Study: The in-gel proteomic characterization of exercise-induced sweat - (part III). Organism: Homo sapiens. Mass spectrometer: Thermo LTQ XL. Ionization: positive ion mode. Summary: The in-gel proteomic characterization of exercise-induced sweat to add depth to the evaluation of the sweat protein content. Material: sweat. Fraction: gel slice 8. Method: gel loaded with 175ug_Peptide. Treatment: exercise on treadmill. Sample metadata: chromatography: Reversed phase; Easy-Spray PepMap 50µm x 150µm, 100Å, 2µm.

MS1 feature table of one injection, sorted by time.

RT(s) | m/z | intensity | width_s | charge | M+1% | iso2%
1572 | 1713.261 | 1.9e4 | 47 | - | - | -
1572 | 1175.470 | 1.9e4 | 38 | - | - | -
1572 | 428.214 | 1.8e4 | 38 | - | - | -
1572 | 1162.487 | 1.8e4 | 47 | - | - | -
1572 | 1302.583 | 1.8e4 | 28 | - | - | -
1572 | 1167.141 | 1.7e4 | 28 | 3 | 207 | -
1572 | 1162.818 | 1.7e4 | 28 | - | - | -
1572 | 629.316 | 1.7e4 | 28 | - | - | -
1572 | 553.225 | 1.7e4 | 28 | - | - | -
1572 | 777.353 | 1.6e4 | 56 | - | - | -
1572 | 1390.633 | 1.6e4 | 38 | - | - | -
1572 | 642.278 | 1.6e4 | 56 | - | - | -
1572 | 399.235 | 1.4e4 | 38 | - | - | -
1572 | 825.375 | 1.4e4 | 38 | - | - | -
1572 | 1239.597 | 1.3e4 | 28 | - | - | -
1572 | 1182.460 | 1.2e4 | 47 | - | - | -
1572 | 692.844 | 1.2e4 | 47 | - | - | -
1572 | 799.335 | 1.2e4 | 38 | - | - | -
1572 | 1950.924 | 1.2e4 | 28 | - | - | -
1582 | 755.370 | 7.5e4 | 56 | 1 | 40 | -
1582 | 757.346 | 1.9e4 | 47 | - | - | -
1582 | 870.541 | 1.4e4 | 38 | - | - | -
1610 | 1139.163 | 9.9e4 | 28 | 3 | 168 | -
1619 | 1050.949 | 2.4e4 | 47 | - | - | -
1619 | 475.013 | 2.0e4 | 217 | - | - | -
1619 | 595.038 | 1.8e4 | 141 | - | - | -
1619 | 527.257 | 1.2e4 | 47 | - | - | -
1629 | 1147.182 | 1.3e4 | 66 | - | - | -
1676 | 688.388 | 1.9e4 | 37 | - | - | -
1703 | 929.474 | 2.3e4 | 38 | 1 | 46 | -
1703 | 1356.718 | 1.9e4 | 28 | 1 | 59 | -
1812 | 730.387 | 1.4e4 | 13 | 2 | 62 | -
1812 | 414.235 | 1.3e4 | 13 | - | - | -
1830 | 368.009 | 1.3e4 | 260 | - | - | -
1853 | 426.015 | 1.6e4 | 214 | - | - | -
1858 | 659.373 | 2.1e5 | 24 | 1 | 25 | 4
1863 | 427.303 | 1.8e4 | 16 | 1 | 18 | -
1875 | 1002.584 | 5.6e4 | 31 | 1 | 50 | 17
1893 | 385.137 | 1.9e4 | 47 | - | - | -
1928 | 1006.522 | 4.5e4 | 30 | 1 | 52 | -
1928 | 913.907 | 1.5e4 | 29 | 2 | 88 | -
1928 | 809.380 | 1.5e4 | 35 | 1 | 36 | -
1928 | 1028.504 | 1.2e4 | 35 | - | - | -
1984 | 1238.104 | 2.3e4 | 21 | - | - | -
1984 | 1238.605 | 1.4e4 | 21 | - | - | -
1984 | 906.411 | 1.2e4 | 56 | - | - | -
1999 | 741.437 | 4.7e5 | 28 | 1 | 28 | 5
1999 | 854.522 | 1.0e5 | 28 | 1 | 41 | -
1999 | 399.151 | 8.5e4 | 28 | - | - | -
1999 | 470.188 | 8.2e4 | 28 | - | - | -
1999 | 953.590 | 6.5e4 | 44 | 1 | 43 | -
1999 | 531.300 | 5.6e4 | 28 | - | - | -
1999 | 998.022 | 5.6e4 | 28 | 2 | 122 | -
1999 | 1422.773 | 5.6e4 | 28 | 1 | 72 | 28
1999 | 1024.627 | 5.4e4 | 44 | 1 | 55 | -
1999 | 724.411 | 4.3e4 | 28 | - | - | -
1999 | 644.384 | 4.2e4 | 28 | - | - | -
1999 | 630.219 | 3.8e4 | 28 | - | - | -
1999 | 569.257 | 3.6e4 | 33 | - | - | -
1999 | 488.145 | 3.5e4 | 28 | - | - | -
1999 | 1095.665 | 3.4e4 | 28 | - | - | -
1999 | 559.182 | 3.2e4 | 28 | - | - | -
1999 | 1009.013 | 2.7e4 | 28 | - | - | -
1999 | 514.273 | 2.7e4 | 28 | - | - | -
1999 | 1210.692 | 2.6e4 | 28 | - | - | -
1999 | 1326.723 | 2.5e4 | 28 | - | - | -
1999 | 403.205 | 2.4e4 | 28 | - | - | -
1999 | 413.240 | 2.0e4 | 28 | - | - | -
1999 | 385.245 | 2.0e4 | 28 | - | - | -
1999 | 371.156 | 2.0e4 | 33 | - | - | -
1999 | 386.178 | 1.8e4 | 28 | - | - | -
1999 | 373.118 | 1.7e4 | 28 | - | - | -
1999 | 711.890 | 1.7e4 | 33 | - | - | -
1999 | 442.194 | 1.7e4 | 28 | - | - | -
1999 | 573.270 | 1.3e4 | 28 | - | - | -
2008 | 793.384 | 2.4e4 | 65 | 1 | 26 | -
2008 | 905.910 | 2.1e4 | 56 | 1 | 58 | -
2008 | 906.469 | 1.4e4 | 49 | - | - | -
2017 | 809.379 | 3.0e4 | 37 | 1 | 34 | -
2017 | 913.907 | 1.6e4 | 37 | 2 | 157 | -
2017 | 922.464 | 1.4e4 | 37 | - | - | -
2036 | 1020.537 | 5.9e4 | 28 | 1 | 51 | 16
2036 | 1042.519 | 1.5e4 | 36 | 1 | 41 | -
2076 | 1012.605 | 2.4e4 | 33 | 1 | 51 | -
2086 | 1106.057 | 3.0e5 | 32 | 2 | 124 | -
2086 | 663.383 | 2.9e5 | 23 | - | - | -
2086 | 403.230 | 2.8e5 | 32 | - | - | -
2086 | 1091.549 | 2.5e5 | 32 | 1 | 47 | -
2086 | 516.314 | 2.0e5 | 32 | 1 | 23 | -
2086 | 791.441 | 1.7e5 | 32 | - | - | -
2086 | 1220.592 | 1.5e5 | 32 | - | - | -
2086 | 920.484 | 1.1e5 | 23 | - | - | -
2086 | 1117.048 | 7.5e4 | 32 | - | - | -
2086 | 1128.541 | 3.9e4 | 37 | - | - | -
2086 | 386.204 | 3.5e4 | 32 | - | - | -
2086 | 1133.517 | 3.2e4 | 37 | - | - | -
2086 | 1132.514 | 2.6e4 | 37 | - | - | -
2086 | 369.177 | 1.5e4 | 78 | - | - | -
2086 | 1017.501 | 1.5e4 | 54 | - | - | -
2095 | 779.369 | 9.9e5 | 41 | 1 | 36 | -
